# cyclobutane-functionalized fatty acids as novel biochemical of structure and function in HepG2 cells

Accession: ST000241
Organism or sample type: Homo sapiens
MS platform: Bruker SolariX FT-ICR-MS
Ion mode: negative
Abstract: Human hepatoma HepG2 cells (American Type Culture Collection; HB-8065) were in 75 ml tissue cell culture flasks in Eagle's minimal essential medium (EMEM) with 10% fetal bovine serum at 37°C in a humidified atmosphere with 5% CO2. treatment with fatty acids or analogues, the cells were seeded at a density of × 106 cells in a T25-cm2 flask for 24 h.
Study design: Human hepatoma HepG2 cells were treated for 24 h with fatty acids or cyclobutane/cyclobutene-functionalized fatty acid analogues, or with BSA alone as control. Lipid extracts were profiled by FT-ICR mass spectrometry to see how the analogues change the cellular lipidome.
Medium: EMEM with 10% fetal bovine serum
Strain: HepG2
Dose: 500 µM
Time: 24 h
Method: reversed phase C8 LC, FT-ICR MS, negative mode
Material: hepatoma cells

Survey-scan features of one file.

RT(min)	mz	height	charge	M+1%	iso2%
38.14	806.571	1.1e5	-	-	-
38.17	819.528	8.4e4	-	-	-
38.29	459.196	8.7e4	-	-	-
38.34	828.085	8.9e4	-	-	-
38.38	854.567	1.0e5	-	-	-
38.38	806.571	7.7e4	-	-	-
38.59	805.559	1.1e5	-	-	-
38.59	845.511	7.9e4	-	-	-
38.61	819.528	1.3e5	-	-	-
38.98	819.529	1.1e5	-	-	-
38.99	830.571	1.1e5	-	-	-
39.07	1395.866	1.1e5	-	-	-
39.11	776.544	8.5e4	-	-	-
39.14	981.100	1.1e5	-	-	-
39.17	805.558	7.6e4	-	-	-
39.19	459.196	9.7e4	-	-	-
39.23	649.700	7.2e4	-	-	-
39.25	804.542	9.9e4	-	-	-
39.31	258.858	7.0e4	-	-	-
39.35	981.100	9.4e4	-	-	-
39.43	649.747	6.6e4	-	-	-
39.47	870.524	9.6e4	-	-	-
39.52	806.572	7.4e4	-	-	-
39.65	830.571	8.6e4	-	-	-
39.67	819.529	1.0e5	-	-	-
39.71	1396.873	1.0e5	-	-	-
39.98	870.523	1.0e5	-	-	-
40.03	804.557	1.4e5	-	-	-
40.03	776.544	8.0e4	-	-	-
40.04	981.097	1.2e5	-	-	-
40.06	793.515	1.3e5	-	-	-
40.07	1395.865	1.0e5	-	-	-
40.11	1369.859	1.0e5	-	-	-
40.13	806.571	1.3e5	-	-	-
40.22	748.551	1.4e5	-	-	-
40.22	981.098	1.2e5	-	-	-
40.27	258.858	7.0e4	-	-	-
40.31	804.542	8.7e4	-	-	-
40.34	459.196	1.0e5	-	-	-
40.40	981.097	1.0e5	-	-	-
